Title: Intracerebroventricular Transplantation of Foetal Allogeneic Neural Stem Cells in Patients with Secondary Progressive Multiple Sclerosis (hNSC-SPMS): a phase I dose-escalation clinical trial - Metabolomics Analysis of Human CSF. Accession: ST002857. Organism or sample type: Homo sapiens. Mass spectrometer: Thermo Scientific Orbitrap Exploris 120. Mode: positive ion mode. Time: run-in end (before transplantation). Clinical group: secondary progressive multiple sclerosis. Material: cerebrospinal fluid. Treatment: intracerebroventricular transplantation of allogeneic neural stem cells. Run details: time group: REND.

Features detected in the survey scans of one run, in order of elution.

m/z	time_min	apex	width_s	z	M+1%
181.9959	0.09	5.8e4	2	-	-
119.0138	0.09	3.7e4	7	-	-
199.1693	0.09	3.4e4	5	-	-
87.5057	0.10	3.7e4	5	-	-
100.0141	0.11	2.6e5	31	-	-
485.1129	0.12	3.5e4	14	-	-
114.0167	0.12	3.5e4	10	-	-
68.9935	0.12	2.9e5	4	-	-
119.0295	0.13	6.4e4	4	-	-
112.0208	0.14	3.9e4	8	-	-
120.0269	0.14	3.6e4	19	-	-
107.0199	0.15	7.9e4	5	-	-
254.3779	0.15	5.1e4	3	-	-
88.5033	0.16	4.1e4	5	-	-
119.0294	0.17	4.1e4	2	-	-
485.8120	0.17	9.0e4	31	-	-
373.1047	0.17	3.3e4	8	-	-
119.0295	0.19	3.6e4	10	-	-
466.8175	0.20	4.4e4	32	-	-
265.8859	0.21	4.3e4	8	-	-
292.3757	0.21	1.8e5	28	-	-
252.8861	0.22	7.0e4	19	-	-
259.4019	0.22	7.0e4	15	-	-
266.8835	0.23	1.5e5	25	-	-
467.8014	0.23	9.0e4	31	-	-
270.9099	0.23	4.6e4	15	-	-
264.3808	0.25	5.7e4	12	-	-
283.3703	0.25	5.5e4	12	-	-
246.3702	0.25	4.4e4	13	-	-
255.3755	0.26	1.5e5	28	-	-
484.8280	0.28	3.4e4	29	-	-
303.8838	0.30	2.3e5	27	-	-
284.9108	0.30	3.8e4	25	-	-
291.3781	0.31	5.8e4	13	-	-
98.0162	0.32	3.3e4	5	-	-
149.9560	0.32	3.2e5	26	-	-
99.0138	0.33	3.7e5	2	-	-
117.9347	0.34	4.0e4	26	-	-
129.0660	0.34	3.4e4	30	-	-
275.8888	0.34	1.6e5	26	-	-
110.5219	0.35	1.1e5	2	-	-
186.9926	0.35	7.2e4	25	-	-
99.0138	0.36	3.8e5	2	-	-
556.1732	0.37	3.3e4	31	-	-
175.9766	0.39	3.6e4	26	-	-
110.5219	0.39	9.1e4	3	-	-
99.0138	0.40	3.2e5	1	-	-
112.5198	0.40	5.5e4	12	-	-
301.8885	0.41	3.6e4	25	-	-
183.9881	0.43	3.4e4	2	-	-
217.0032	0.46	4.4e4	26	-	-
204.9668	0.46	1.2e5	27	-	-
99.0138	0.47	2.8e5	3	-	-
342.3084	0.47	3.4e4	26	-	-
258.8865	0.47	4.8e4	24	-	-
227.9828	0.47	4.4e4	19	-	-
110.5219	0.48	1.0e5	6	-	-
254.9492	0.48	4.6e4	25	-	-
112.5197	0.48	5.2e4	2	-	-
261.8912	0.48	4.6e4	29	-	-
174.9765	0.48	4.5e4	24	-	-
99.0138	0.49	2.8e5	2	-	-
120.0269	0.50	4.7e4	7	-	-
181.9959	0.50	4.8e4	3	-	-
177.9671	0.50	4.5e4	25	-	-
101.0118	0.51	6.1e4	6	-	-
466.1274	0.52	3.3e4	32	-	-
99.0139	0.53	2.5e5	4	-	-
236.9387	0.53	8.1e4	25	-	-
112.5198	0.54	5.5e4	2	-	-
199.9879	0.57	3.6e5	27	-	-
110.5219	0.57	9.5e4	4	-	-
169.9976	0.57	3.4e4	29	-	-
163.9402	0.57	5.0e4	19	-	-
112.5198	0.57	4.0e4	1	-	-
71.5290	0.58	3.6e5	1	-	-
82.0395	0.59	4.9e5	2	-	-
218.1570	0.59	3.3e5	3	2	27
110.5417	0.59	2.2e5	2	-	-
385.8756	0.59	1.3e5	2	-	-
99.0423	0.59	1.1e5	2	-	-
243.5534	0.59	1.1e5	2	-	-
284.0280	0.59	9.7e4	2	-	-
231.0350	0.59	9.4e4	2	-	-
90.0284	0.59	6.7e4	2	-	-
103.0546	0.60	5.5e5	2	-	-
261.0055	0.60	5.4e5	2	1	27
91.0277	0.60	4.9e5	2	-	-
143.9968	0.60	4.8e5	2	-	-
75.0323	0.60	4.5e5	2	-	-
97.5517	0.60	4.2e5	2	-	-
257.9772	0.60	3.3e5	2	-	-
127.0391	0.60	3.2e5	2	-	-
103.5482	0.60	3.0e5	2	-	-
130.5220	0.60	2.7e5	2	-	-
103.5608	0.60	2.2e5	2	-	-
104.5417	0.60	2.1e5	2	-	-
164.0670	0.60	2.0e5	2	-	-
92.5405	0.60	2.0e5	3	-	-
270.0310	0.60	1.8e5	2	-	-
